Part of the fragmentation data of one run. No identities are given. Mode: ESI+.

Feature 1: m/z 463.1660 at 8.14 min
76.0371 12
76.0445 12
84.0416 16
102.0497 12
102.0582 16
104.1041 4
129.0653 4
130.0490 34
142.0488 27
148.0515 4
148.0652 4
150.0587 8
159.0778 12
159.0849 4
168.0593 4
169.0920 4
169.1084 4
187.0639 28
187.0754 52
188.0569 16
195.0739 4
196.0408 4
196.0703 4
201.0741 4
205.0831 100
207.0681 4
213.0926 4
241.0823 20
259.0906 12
271.0807 12
276.1246 8
325.1044 8
334.1124 20
334.1304 12
342.0107 8
463.1631 8

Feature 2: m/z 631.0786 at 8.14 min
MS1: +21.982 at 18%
70.0656 3
72.0830 5
84.0751 8
86.0958 3
104.1069 3
129.1020 3
130.0826 16
141.0992 3
147.1109 100
184.0663 3
231.0476 3
308.0048 5
316.1744 3
331.0526 3
355.0802 3
387.1958 5
387.2096 3
389.1227 3
389.1476 3
401.1925 5
426.9937 3
427.0141 5
427.9554 5
427.9903 3
428.0310 3
453.1233 3
484.1013 3
595.1353 3
613.1436 5
631.0708 8

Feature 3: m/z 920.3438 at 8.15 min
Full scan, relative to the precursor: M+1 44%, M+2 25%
86.0984 5
98.0566 3
175.1144 3
190.0780 5
204.0761 5
204.0842 11
268.0906 3
297.1232 3
298.1074 13
298.1220 5
339.1296 8
339.1399 5
357.1194 18
357.1433 13
357.2256 3
366.1300 11
366.1649 3
375.1467 5
384.1546 3
393.1357 5
393.1580 23
497.2617 3
528.2025 32
546.1899 5
569.2261 3
604.0161 3
687.1977 3
740.2801 8
758.2698 14
902.2812 5
902.3066 5
902.3825 3
914.1175 3
917.1237 3
920.3480 100

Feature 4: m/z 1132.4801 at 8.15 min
367.1336 3
744.0317 3
1010.1592 3
1010.2083 3
1102.2886 3
1128.9333 3
1129.0277 3
1129.1033 3
1129.1270 3
1130.8889 3
1132.4961 100

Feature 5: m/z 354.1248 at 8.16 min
60.0784 4
70.0633 4
72.0759 4
84.0416 4
86.0933 17
86.0998 4
87.0962 13
87.1054 9
90.0146 4
104.1070 4
124.9952 4
126.0027 9
134.0178 4
134.0309 4
135.0251 4
136.0213 13
179.0677 4
184.0702 83
184.9711 9
185.0744 100
225.0615 4
238.1503 4
238.9099 9
239.9253 9
256.0417 4
256.1541 4
274.1691 4
319.8759 4
336.1114 9
336.1294 4
336.1501 4

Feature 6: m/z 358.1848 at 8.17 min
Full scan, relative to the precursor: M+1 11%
70.0644 3
72.0819 4
84.0816 2
85.0741 3
86.0946 7
124.9983 6
156.1476 3
175.1182 7
184.0721 100
230.1537 2

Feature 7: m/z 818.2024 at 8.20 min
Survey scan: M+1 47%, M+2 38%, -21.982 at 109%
86.0932 3
104.1069 15
124.9983 2
146.9865 2
184.0720 100
206.0522 23
635.1052 2
635.1476 7
635.1831 2
689.1848 2
818.1951 46

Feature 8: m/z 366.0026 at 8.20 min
85.0222 20
86.0893 20
109.0300 20
126.0467 20
138.0577 100
184.0719 20
186.0715 20
268.0858 40
306.9500 20

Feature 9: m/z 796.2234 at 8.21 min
184.0757 100
796.2167 3

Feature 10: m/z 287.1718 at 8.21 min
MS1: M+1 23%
60.0806 3
104.1040 100

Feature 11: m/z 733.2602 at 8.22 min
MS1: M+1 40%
104.1083 4
184.0776 7
287.1678 25
365.9927 2
366.0196 2
367.1334 100
470.2330 2
470.2452 2
548.4778 2
550.1970 50
550.2629 2
635.1154 4
635.1508 2

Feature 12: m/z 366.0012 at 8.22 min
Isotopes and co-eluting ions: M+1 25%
138.0543 100
306.9474 50

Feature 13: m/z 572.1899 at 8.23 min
104.1025 47
146.9761 3
184.0756 30
206.0540 32
220.0676 5
287.1677 5
330.0559 3
367.1306 5
389.1196 100
403.1282 3
403.1479 5
426.0618 3
572.1899 16

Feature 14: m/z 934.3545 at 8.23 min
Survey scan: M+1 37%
184.0604 12
184.0718 12
185.0684 12
204.0880 60
330.0432 12
366.1136 12
366.1485 36
367.1037 12
367.1198 12
368.1572 24
371.1534 12
389.1362 12
407.1814 48
407.1956 24
427.0950 12
528.1600 24
528.1988 100
772.2986 24
772.3572 12
916.3274 12
931.4303 12
931.4818 12

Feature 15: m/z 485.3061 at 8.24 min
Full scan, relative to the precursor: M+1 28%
69.0331 1
70.0632 2
72.0806 3
84.0789 2
97.0281 18
98.9784 1
104.1040 1
112.0498 3
113.0546 2
115.0384 1
124.0760 1
124.9997 1
129.1019 1
142.0839 1
152.0707 1
170.0818 1
176.9900 1
184.0737 6
207.1144 1
209.0645 1
227.0683 2
236.0403 1
258.9185 2
280.1717 3
339.2380 5
352.2365 3
355.0826 1
356.0762 1
357.2413 2
370.1957 1
370.2443 1
409.2057 1
426.2272 3
468.2603 1
483.7825 1
485.3044 100

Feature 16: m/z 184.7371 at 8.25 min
45.0331 15
46.0382 8
56.0476 3
57.0535 3
60.0827 8
61.0824 8
71.0713 13
72.0747 26
80.9744 7
86.0945 14
87.1001 100
98.9840 74
99.9890 2
105.1086 7
124.9997 70
126.0025 38
167.0679 5

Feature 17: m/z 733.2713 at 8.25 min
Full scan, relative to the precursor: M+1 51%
104.1083 5
124.9982 3
184.0700 3
287.1654 13
367.1361 100
550.1970 48

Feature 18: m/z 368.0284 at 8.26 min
86.0958 5
87.1001 4
104.1069 18
105.1101 18
125.0029 3
184.0738 100
185.0742 85

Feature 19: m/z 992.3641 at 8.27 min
60.0828 2
86.0998 3
104.1070 17
124.9984 3
184.0722 100
367.1474 3
465.1677 2
465.1829 2
528.1804 3
830.2826 2
992.3610 67

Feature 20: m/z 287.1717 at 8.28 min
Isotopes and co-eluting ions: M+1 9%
104.1056 100

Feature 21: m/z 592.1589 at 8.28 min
86.0933 7
181.0911 7
184.0664 27
184.0798 27
350.0121 7
350.0410 13
367.1340 7
367.1528 7
409.1041 59
409.2291 7
409.2490 7
449.7052 7
466.2867 7
474.0076 13
479.1306 7
489.0520 7
515.0574 20
515.0957 20
530.3140 7
533.0487 20
533.0779 100
548.7584 7
569.7968 7
574.1354 20
574.1691 13

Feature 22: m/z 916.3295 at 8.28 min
104.1027 9
184.0722 9
287.1801 14
367.1393 23
368.1255 5
470.2215 5
470.2489 5
548.4951 5
550.2045 44
550.2539 9
653.2985 9
730.9889 5
733.2740 100
916.3290 45

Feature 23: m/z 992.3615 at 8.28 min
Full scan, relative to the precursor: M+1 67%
184.0645 33
204.0924 67
366.1384 33
367.1367 100
370.1098 33
370.1260 33
465.1798 33
528.1610 67
528.1901 100
528.2126 33
733.2816 33
830.2745 33
916.3631 33
974.3077 33
974.3472 33
989.2780 33

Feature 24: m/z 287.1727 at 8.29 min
104.1097 100

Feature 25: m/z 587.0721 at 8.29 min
86.0984 7
104.1011 11
184.0700 100
186.0696 4
206.0501 4
366.0034 4
367.1415 18
389.1419 4
489.0730 7
489.1072 7

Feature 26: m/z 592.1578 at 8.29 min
70.0679 16
72.0770 8
86.0945 16
184.0738 31
198.0824 8
350.0063 8
367.1200 8
407.2212 8
409.0949 100
474.0038 8
474.0314 16
477.2677 8
489.0606 8
515.0311 8
515.0630 23
515.1077 8
533.0966 79
534.7818 8
569.7960 8
570.2791 8
574.1077 8
574.1615 23
583.7708 8
583.8082 8

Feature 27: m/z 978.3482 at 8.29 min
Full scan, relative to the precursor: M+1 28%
168.0738 5
184.0662 3
204.0901 5
248.0859 3
331.1240 3
356.1294 3
366.1379 5
366.1540 5
367.1281 10
367.1603 5
368.1223 3
368.1465 3
415.1483 3
451.1480 5
451.1778 10
451.1927 3
528.1247 3
528.1699 8
528.1990 14
654.2066 3
654.2318 3
731.2386 3
733.2653 3
782.2656 3
795.4041 5
795.4279 3
816.2503 8
816.3105 13
960.2991 3
960.3731 3
975.2846 3
978.3414 100

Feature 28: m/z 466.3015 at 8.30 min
58.0631 20
72.0747 20
84.0763 60
86.0958 20
87.0975 60
98.9813 40
104.1040 40
105.1072 40
124.9997 60
126.0088 40
128.1044 20
146.9830 40
184.0719 80
185.0684 60
186.0753 20
206.0541 20
240.1754 40
258.1752 20
351.2325 100
351.2562 100
351.9913 20
367.1550 20
368.0009 20
368.0306 20
368.1115 40
368.1465 40
369.2339 80
369.2636 60

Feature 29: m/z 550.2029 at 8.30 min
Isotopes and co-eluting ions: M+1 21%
104.1054 31
184.0700 18
367.1388 100

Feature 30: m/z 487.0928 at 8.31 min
60.0805 4
86.0932 4
104.1069 56
146.9796 7
184.0776 22
206.0581 100
220.0760 4
367.1414 3
389.1224 41
411.1096 3
427.9668 3
427.9871 3
428.0220 3

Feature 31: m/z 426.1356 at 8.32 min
84.0763 3
86.0971 7
97.0267 2
122.0713 4
123.0732 2
125.0029 2
184.0738 100
200.9285 2
214.0885 2
296.9510 2
303.9782 2
351.2245 2
351.2456 2

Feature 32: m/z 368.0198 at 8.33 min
86.0958 5
87.1001 5
104.1055 22
105.1115 18
124.9998 4
184.0738 99
185.0780 100

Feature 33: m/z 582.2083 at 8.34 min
70.0632 2
86.0984 4
97.0254 2
97.0337 2
102.0553 4
104.1026 4
124.9951 2
136.0638 2
184.0776 100
198.0903 4
240.8859 2
241.2830 2
243.2559 2
245.0894 2
245.1444 2
250.0953 66
264.0928 4
285.1141 2
298.1025 18
367.1523 4
389.1031 2
399.1347 34
399.1852 4

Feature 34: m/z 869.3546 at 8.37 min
184.0660 32
240.1164 11
367.1197 32
367.1547 21
729.1155 11
747.1158 21
747.1427 21
771.1780 11
771.2092 21
866.4688 11
869.3584 100

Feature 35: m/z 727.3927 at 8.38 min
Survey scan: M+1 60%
72.0770 25
80.9706 25
86.0957 25
87.0895 25
87.1040 50
98.9840 50
104.1097 50
125.0028 50
125.9961 25
129.1051 25
184.0622 25
184.0775 100
367.1197 50
367.1466 100
367.1736 75
368.1220 25
544.3059 25
550.1967 50
550.2429 50
572.1830 50
588.1414 50
588.1584 25
599.2899 25
599.3380 25
709.3571 25
718.3905 25
725.1330 25

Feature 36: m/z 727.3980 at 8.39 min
70.0656 27
86.0945 15
104.1083 54
125.0014 15
168.0593 15
184.0719 73
185.0685 15
185.0800 15
226.1208 15
367.1470 100
368.1358 15
389.1226 15
484.1136 15
531.0612 27
550.1840 27
550.2071 54
572.1633 15
572.1902 42
572.2205 27
573.2025 15
580.1607 15
580.6448 15
599.3008 27
599.3179 27
612.6565 15
629.0002 15
629.0320 15
648.1860 27
705.3849 15
709.3690 27
710.6459 15
718.3686 15
718.4100 27
723.5793 15
725.1148 27
725.1299 15

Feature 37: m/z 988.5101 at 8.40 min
367.1416 1
984.5313 1
984.6989 1
984.9811 1
985.0384 1
985.1531 1
985.1840 1
985.2281 1
985.2545 1
985.4222 3
985.6472 1
988.5168 100

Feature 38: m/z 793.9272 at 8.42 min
70.0656 1
104.1041 1
129.1021 1
169.0957 1
184.0797 2
243.9052 1
367.1446 4
368.1280 1
368.1549 1
550.1943 1
572.2007 1
667.3701 1
683.9161 1
693.4006 1
693.9114 1
696.0897 1
727.3988 1
727.8802 1
784.4216 1
784.4491 1
784.8978 1
784.9214 1
784.9254 1
785.3704 1
785.4255 4
785.9336 1
790.9605 1
791.4348 1
791.4625 2
793.9352 100

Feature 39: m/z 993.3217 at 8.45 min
104.1069 33
184.0700 67
276.1105 33
367.1361 67
367.1469 67
368.1357 33
873.2041 33
970.8399 33
972.4869 33
972.6972 67
984.9014 33
986.9267 33
988.4149 33
989.4844 33
989.8822 33
989.9529 33
989.9972 67
990.0812 33
990.0989 33
990.1475 33
990.1829 100
990.2360 33
990.3730 67
990.4084 67
990.4349 33
990.5897 67
990.6561 33

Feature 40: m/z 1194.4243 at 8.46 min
163.0582 3
184.0681 3
184.0757 3
204.0841 8
222.0986 18
325.1118 12
366.1406 5
367.1308 2
367.1496 2
384.1352 14
487.1451 7
487.1575 10
528.1635 3
528.2022 7
546.1996 11
546.2521 2
649.2095 8
690.2435 11
690.3026 2
708.2278 12
708.2690 18
708.2914 16
811.2396 7
811.2797 3
811.3036 2
829.2977 2
852.2699 15
870.2998 29
973.2933 4
973.3240 2
1014.3435 15
1032.3243 31
1176.4246 43
1177.3212 2
1177.4272 3
1194.4127 100

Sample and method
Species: Homo sapiens
MS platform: ABI Sciex 6600 TripleTOF
Study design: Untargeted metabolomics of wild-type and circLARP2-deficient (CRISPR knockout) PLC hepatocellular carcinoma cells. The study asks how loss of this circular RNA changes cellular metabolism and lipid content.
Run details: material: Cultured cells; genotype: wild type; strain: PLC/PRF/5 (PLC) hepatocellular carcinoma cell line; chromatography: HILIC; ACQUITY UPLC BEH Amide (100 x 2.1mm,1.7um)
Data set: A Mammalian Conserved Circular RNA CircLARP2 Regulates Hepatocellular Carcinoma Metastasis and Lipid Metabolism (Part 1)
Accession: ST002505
